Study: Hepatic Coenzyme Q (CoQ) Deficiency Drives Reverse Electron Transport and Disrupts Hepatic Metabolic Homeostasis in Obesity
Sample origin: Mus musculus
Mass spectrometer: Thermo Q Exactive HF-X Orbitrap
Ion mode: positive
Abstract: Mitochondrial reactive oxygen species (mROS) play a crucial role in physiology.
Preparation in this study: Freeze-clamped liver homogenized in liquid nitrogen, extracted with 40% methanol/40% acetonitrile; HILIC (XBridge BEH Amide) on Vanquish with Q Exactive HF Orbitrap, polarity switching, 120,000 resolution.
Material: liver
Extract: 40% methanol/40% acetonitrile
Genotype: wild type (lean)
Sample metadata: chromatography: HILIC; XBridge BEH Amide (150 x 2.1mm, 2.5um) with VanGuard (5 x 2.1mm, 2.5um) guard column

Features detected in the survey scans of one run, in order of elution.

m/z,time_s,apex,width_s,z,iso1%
269.994,379,1.7e5,8,-,-
187.991,379,1.6e5,8,-,-
472.997,379,1.6e5,5,-,-
672.997,379,1.6e5,5,-,-
414.955,379,1.6e5,6,-,-
532.952,379,1.5e5,6,-,-
578.962,379,1.5e5,5,-,-
146.019,379,1.4e5,6,-,-
468.947,379,1.4e5,5,-,-
808.940,379,1.3e5,5,-,-
390.994,379,1.2e5,5,-,-
632.982,379,1.2e5,5,-,-
301.141,379,1.2e5,9,1,26
614.955,379,1.1e5,5,-,-
530.982,379,1.1e5,5,-,-
434.000,379,1.1e5,5,-,-
696.958,379,1.0e5,5,-,-
474.993,379,1.0e5,5,-,-
662.960,379,9.6e4,5,-,-
516.988,379,9.5e4,5,-,-
458.945,379,9.5e4,6,-,-
393.298,379,9.4e4,8,-,-
755.001,379,8.4e4,5,-,-
413.266,379,8.2e4,8,-,-
580.958,379,7.9e4,5,-,-
254.983,379,7.9e4,5,-,-
105.988,379,7.6e4,12,-,-
193.131,379,7.3e4,9,-,-
351.997,379,7.3e4,6,-,-
778.962,379,7.2e4,5,-,-
622.952,379,6.8e4,5,-,-
437.236,379,6.6e4,8,-,-
521.929,379,6.5e4,5,-,-
714.985,379,6.4e4,5,-,-
660.965,379,5.7e4,5,-,-
375.958,379,4.8e4,5,-,-
184.971,379,4.4e4,25,-,-
348.978,379,4.2e4,6,-,-
289.071,379,3.9e4,5,-,-
704.954,379,3.8e4,5,-,-
362.957,379,3.8e4,9,-,-
162.025,379,3.0e4,11,-,-
457.961,379,2.5e4,5,-,-
367.952,379,2.5e4,10,-,-
285.948,379,2.4e4,16,-,-
182.983,379,2.0e4,17,-,-
506.940,379,1.9e4,5,-,-
550.979,380,1.1e5,8,-,-
540.948,380,9.9e4,5,-,-
450.949,380,9.5e4,9,-,-
376.942,380,8.5e4,6,-,-
466.980,380,8.2e4,8,-,-
498.954,380,7.4e4,5,-,-
118.062,380,5.6e4,8,-,-
438.917,380,5.2e4,6,-,-
266.975,380,5.1e4,10,-,-
293.955,380,4.5e4,5,-,-
247.004,380,4.4e4,12,-,-
221.163,380,4.0e4,9,-,-
363.955,380,3.9e4,8,-,-
283.084,380,3.4e4,6,-,-
572.945,380,3.3e4,6,-,-
215.126,380,2.1e4,12,-,-
199.949,380,1.9e4,22,-,-
386.973,381,1.0e5,9,-,-
368.946,381,8.9e4,12,-,-
384.977,381,7.6e4,10,-,-
426.966,381,5.5e4,8,-,-
138.993,381,5.1e4,13,-,-
136.073,381,4.4e4,12,-,-
492.937,381,4.3e4,6,-,-
120.982,381,4.3e4,12,-,-
281.952,381,3.9e4,17,-,-
282.950,381,3.1e4,10,-,-
129.053,381,2.8e4,8,-,-
400.903,381,2.5e4,8,-,-
502.974,381,2.2e4,16,-,-
168.946,383,1.6e5,26,-,-
216.022,383,1.4e5,6,-,-
274.910,383,1.2e5,6,-,-
176.128,383,1.2e5,6,-,-
286.943,383,1.1e5,22,-,-
256.014,383,1.0e5,6,-,-
321.986,383,9.1e4,4,-,-
185.959,383,9.0e4,19,-,-
187.957,383,5.2e4,12,-,-
340.882,383,5.0e4,6,-,-
326.935,383,4.8e4,24,-,-
318.900,383,4.8e4,4,-,-
462.959,383,3.7e4,10,-,-
146.926,383,2.8e4,11,-,-
392.907,383,2.8e4,21,-,-
263.977,383,2.6e4,24,-,-
198.951,383,2.4e4,11,-,-
222.967,383,2.4e4,16,-,-
120.102,383,2.0e4,43,-,-
345.980,383,2.0e4,9,-,-
292.008,384,1.9e5,8,-,-
174.012,384,1.3e5,6,-,-
249.998,384,1.1e5,7,-,-
279.976,384,1.0e5,6,-,-
345.948,384,9.7e4,4,-,-
210.990,384,7.5e4,7,-,-
332.000,384,7.4e4,6,-,-
374.011,384,6.9e4,7,-,-
239.983,384,6.0e4,4,-,-
228.016,384,4.4e4,7,-,-
149.993,384,4.2e4,6,-,-
251.032,384,4.0e4,6,-,-
234.970,384,3.6e4,6,-,-
229.050,384,3.5e4,8,-,-
421.933,384,2.5e4,7,-,-
367.994,384,2.3e4,8,-,-
397.972,384,2.1e4,7,-,-
210.005,385,2.0e5,7,-,-
188.023,385,1.7e5,7,-,-
265.061,385,1.4e5,7,-,-
266.098,385,9.4e4,10,-,-
162.149,385,9.0e4,11,-,-
162.187,385,9.0e4,8,-,-
273.959,385,6.8e4,7,-,-
282.087,385,6.2e4,6,-,-
297.202,385,5.4e4,10,-,-
162.137,385,5.2e4,8,-,-
353.993,385,5.0e4,7,-,-
167.995,385,4.9e4,7,-,-
315.969,385,4.8e4,7,-,-
162.144,385,4.8e4,6,-,-
162.088,385,4.5e4,7,-,-
139.988,385,4.2e4,21,-,-
233.966,385,4.2e4,7,-,-
212.988,385,3.8e4,7,-,-
339.931,385,3.7e4,7,-,-
162.079,385,3.3e4,7,-,-
205.996,385,3.3e4,7,-,-
164.967,385,3.1e4,13,-,-
161.922,385,2.9e4,7,-,-
156.979,385,2.0e4,29,-,-
102.092,387,1.9e5,8,-,-
103.040,387,1.4e5,8,-,-
260.081,387,6.0e4,5,-,-
253.176,387,5.3e4,12,-,-
162.623,387,4.5e4,10,-,-
161.604,387,4.3e4,8,-,-
355.992,387,4.3e4,7,-,-
380.956,387,4.0e4,15,-,-
355.962,387,3.8e4,7,-,-
157.975,388,1.5e5,22,-,-
199.999,388,9.0e4,25,-,-
255.981,388,3.6e4,19,-,-
173.021,388,3.6e4,8,-,-
171.993,388,2.7e4,14,-,-
184.920,388,2.7e4,25,-,-
207.987,388,2.5e4,8,-,-
140.033,388,2.4e4,10,-,-
166.052,388,2.2e4,21,-,-
219.018,388,2.1e4,15,-,-
118.123,388,2.1e4,12,-,-
143.995,389,1.5e5,24,-,-
338.968,389,1.4e5,19,1,10
297.991,389,1.1e5,18,1,15
256.964,389,8.5e4,18,-,-
269.040,389,7.6e4,7,-,-
124.025,389,7.2e4,24,-,-
269.966,389,6.9e4,10,-,-
201.027,389,6.5e4,25,-,-
162.038,389,5.2e4,10,-,-
291.022,389,4.8e4,5,-,-
252.939,389,3.6e4,19,-,-
189.124,389,3.2e4,4,-,-
144.950,389,3.2e4,17,-,-
204.016,389,2.7e4,25,-,-
176.983,389,2.6e4,21,-,-
236.945,389,1.9e4,12,-,-
179.995,391,5.0e4,27,-,-
250.941,391,3.9e4,19,-,-
274.975,391,3.4e4,14,-,-
181.974,391,3.2e4,17,-,-
214.954,391,3.0e4,14,-,-
320.918,391,2.9e4,17,-,-
196.953,391,2.6e4,17,-,-
402.921,391,2.4e4,14,-,-
299.970,391,2.3e4,12,-,-
280.926,391,2.3e4,12,-,-
102.969,391,2.3e4,21,-,-
318.948,391,2.2e4,15,-,-
184.046,391,2.2e4,21,-,-
105.111,391,2.1e4,21,-,-
326.878,391,2.0e4,21,-,-
338.945,391,2.0e4,17,-,-
177.007,392,1.3e5,24,-,-
175.985,392,3.4e4,22,-,-
142.006,392,2.7e4,25,-,-
198.124,392,2.4e4,10,-,-
218.896,392,2.3e4,18,-,-
374.858,392,2.3e4,19,-,-
288.916,392,2.3e4,15,-,-
178.961,392,1.8e4,21,-,-
162.929,394,6.3e4,22,-,-
162.050,394,4.9e4,7,-,-
